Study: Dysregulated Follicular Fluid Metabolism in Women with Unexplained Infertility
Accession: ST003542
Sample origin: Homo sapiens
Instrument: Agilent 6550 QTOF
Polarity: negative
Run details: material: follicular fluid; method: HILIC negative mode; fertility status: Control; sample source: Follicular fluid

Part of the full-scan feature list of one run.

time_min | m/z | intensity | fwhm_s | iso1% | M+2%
4.61 | 283.2580 | 4.4e3 | 18 | - | -
4.61 | 642.2826 | 4.0e3 | 18 | - | -
4.61 | 588.9474 | 3.6e3 | 18 | - | -
4.61 | 632.2504 | 2.8e3 | 19 | - | -
4.67 | 540.3235 | 5.6e5 | 19 | 26 | 5
4.67 | 480.3026 | 3.8e5 | 19 | 22 | 3
4.67 | 530.2945 | 2.8e5 | 19 | 22 | 29
4.67 | 564.3223 | 1.1e5 | 16 | 26 | -
4.67 | 504.3015 | 6.2e4 | 16 | 23 | -
4.67 | 554.2935 | 5.1e4 | 16 | 26 | -
4.67 | 624.2821 | 1.3e4 | 22 | 28 | -
4.67 | 255.2276 | 1.2e4 | 24 | 16 | -
4.67 | 614.2536 | 8.8e3 | 22 | 26 | 38
4.67 | 604.2245 | 4.7e3 | 36 | - | -
4.67 | 606.2229 | 3.6e3 | 27 | - | -
4.67 | 279.2272 | 3.1e3 | 22 | - | -
4.67 | 623.3323 | 2.8e3 | 16 | - | -
4.74 | 538.3066 | 6.5e3 | 19 | - | -
4.74 | 478.2854 | 4.9e3 | 19 | - | -
4.74 | 552.3564 | 2.8e3 | 14 | - | -
4.74 | 608.3082 | 2.4e3 | 16 | - | -
4.80 | 526.3381 | 5.0e3 | 13 | - | -
4.80 | 512.2904 | 4.8e3 | 13 | - | -
4.84 | 511.3913 | 3.9e3 | 13 | - | -
4.84 | 538.9515 | 3.7e3 | 13 | - | -
4.84 | 249.0329 | 3.0e3 | 55 | - | -
4.89 | 539.4224 | 7.6e3 | 18 | - | -
4.89 | 485.3745 | 2.2e3 | 10 | - | -
4.93 | 896.5721 | 7.9e3 | 12 | - | -
4.93 | 906.6019 | 5.5e3 | 10 | - | -
4.93 | 898.5703 | 3.3e3 | 12 | - | -
4.93 | 509.3746 | 2.7e3 | 18 | - | -
4.93 | 943.0362 | 2.0e3 | 41 | - | -
5.01 | 129.0523 | 1.3e4 | 15 | - | -
5.01 | 569.4694 | 4.3e3 | 10 | - | -
5.01 | 483.3597 | 2.8e3 | 24 | - | -
5.05 | 345.2013 | 1.5e4 | 10 | - | -
5.05 | 488.9557 | 3.6e3 | 14 | - | -
5.05 | 563.4213 | 2.7e3 | 13 | - | -
5.05 | 380.9725 | 2.2e3 | 17 | - | -
5.05 | 556.3118 | 2.1e3 | 10 | - | -
5.14 | 134.8913 | 2.3e3 | 44 | - | -
5.14 | 507.3595 | 2.2e3 | 24 | - | -
5.17 | 605.3962 | 8.3e3 | 7 | - | -
5.17 | 464.3070 | 3.7e3 | 15 | - | -
5.20 | 436.2765 | 4.3e3 | 8 | - | -
5.20 | 407.2737 | 2.9e3 | 23 | - | -
5.22 | 199.8006 | 2.4e4 | 36 | - | -
5.22 | 347.2166 | 1.8e4 | 9 | - | -
5.22 | 524.2699 | 4.2e3 | 9 | - | -
5.22 | 591.3820 | 2.5e3 | 16 | - | -
5.27 | 500.2704 | 9.4e3 | 12 | 25 | -
5.27 | 478.2855 | 8.8e3 | 10 | - | -
5.27 | 438.9596 | 2.8e3 | 14 | - | -
5.32 | 197.8036 | 5.3e4 | 36 | - | -
5.32 | 195.8068 | 4.1e4 | 36 | 3 | -
5.32 | 476.2703 | 1.5e4 | 11 | 23 | -
5.32 | 452.2710 | 1.5e4 | 11 | 24 | -
5.32 | 243.0573 | 2.4e3 | 11 | - | -
5.32 | 132.8643 | 2.1e3 | 46 | - | -
5.36 | 201.7976 | 5.6e3 | 36 | - | -
5.36 | 193.8112 | 2.7e3 | 33 | - | -
5.36 | 205.0301 | 2.2e3 | 74 | - | -
5.39 | 883.5224 | 5.5e3 | 13 | 47 | -
5.39 | 909.5380 | 4.8e3 | 10 | - | -
5.39 | 485.2162 | 4.1e3 | 36 | 30 | -
5.39 | 671.4564 | 3.6e3 | 19 | 34 | 30
5.39 | 685.4717 | 2.7e3 | 23 | 56 | -
5.43 | 885.5405 | 1.5e5 | 10 | 49 | 19
5.43 | 857.5082 | 1.9e4 | 10 | 52 | -
5.43 | 859.5207 | 1.1e4 | 10 | 40 | -
5.43 | 659.4563 | 4.1e3 | 19 | 44 | -
5.43 | 645.4400 | 3.8e3 | 19 | 35 | -
5.43 | 881.5107 | 2.9e3 | 13 | 61 | -
5.43 | 397.1649 | 2.9e3 | 26 | - | -
5.43 | 911.5453 | 2.7e3 | 13 | - | -
5.43 | 309.1125 | 2.3e3 | 34 | - | -
5.48 | 861.5393 | 4.4e4 | 11 | 48 | 20
5.48 | 833.5085 | 2.0e4 | 11 | 49 | -
5.48 | 835.5210 | 8.9e3 | 11 | 44 | -
5.68 | 112.9825 | 5.4e4 | 17 | 3 | -
5.68 | 384.9287 | 2.2e4 | 16 | 6 | 3
5.68 | 452.9154 | 1.6e4 | 16 | 8 | 4
5.68 | 180.9689 | 1.4e4 | 16 | - | -
5.68 | 520.9015 | 1.2e4 | 16 | 9 | 5
5.68 | 306.9133 | 7.8e3 | 16 | - | -
5.68 | 374.8998 | 5.4e3 | 17 | - | -
5.68 | 656.8745 | 4.8e3 | 13 | 18 | -
5.68 | 442.8861 | 4.5e3 | 16 | - | -
5.68 | 510.8730 | 3.6e3 | 16 | - | -
5.68 | 308.9106 | 3.1e3 | 16 | - | -
5.68 | 578.8593 | 2.9e3 | 16 | - | -
5.68 | 240.9236 | 2.2e3 | 17 | - | -
5.72 | 248.9593 | 4.4e4 | 11 | 4 | 2
5.72 | 316.9420 | 3.7e4 | 16 | 5 | 2
5.72 | 588.8884 | 9.0e3 | 13 | 12 | -
5.72 | 102.9540 | 7.0e3 | 24 | - | -
5.72 | 238.9267 | 5.8e3 | 17 | - | -
5.72 | 117.0522 | 4.1e3 | 10 | - | -
5.72 | 724.8618 | 2.9e3 | 11 | - | -
